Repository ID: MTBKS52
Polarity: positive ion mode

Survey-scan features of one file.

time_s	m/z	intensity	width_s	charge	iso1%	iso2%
262	141.957	2.8e1	6	-	-	-
262	130.012	1.6e1	5	-	-	-
263	197.077	6.3e1	3	-	-	-
263	105.040	5.1e1	3	-	-	-
263	202.086	4.0e1	4	-	-	-
263	158.002	1.9e1	4	-	-	-
264	771.147	5.6e1	4	-	-	-
265	1464.158	2.8e1	3	-	-	-
265	225.141	2.0e1	4	-	-	-
265	633.030	1.9e1	3	-	-	-
265	1436.181	1.8e1	3	-	-	-
265	819.129	7.6e1	3	-	-	-
265	1302.122	6.9e1	3	1	74	-
265	791.142	5.3e1	4	-	-	-
266	647.105	7.2e1	4	-	-	-
267	155.038	2.2e1	3	-	-	-
267	209.077	2.7e1	4	-	-	-
267	528.246	1.9e1	4	-	-	-
268	468.198	5.8e1	3	-	-	-
268	452.161	1.5e1	2	-	-	-
269	736.685	5.8e1	4	3	114	-
269	158.000	3.6e1	7	-	-	-
270	494.166	4.9e1	4	-	-	-
270	111.989	1.4e1	7	-	-	-
271	802.165	4.3e1	5	-	-	-
271	128.954	3.8e1	10	-	-	-
271	777.016	3.7e1	4	1	57	-
271	699.084	2.3e1	4	-	-	-
271	514.873	2.2e1	4	-	-	-
271	177.052	1.3e1	5	-	-	-
272	332.202	6.4e1	3	-	-	-
272	705.067	2.0e1	4	-	-	-
272	358.285	1.9e1	4	-	-	-
272	112.018	1.5e1	17	-	-	-
272	111.022	4.4e1	23	-	-	-
273	612.133	1.5e1	2	-	-	-
273	147.044	2.2e1	3	-	-	-
273	102.018	1.8e1	14	-	-	-
274	771.964	1.8e1	4	-	-	-
274	111.985	1.3e1	3	-	-	-
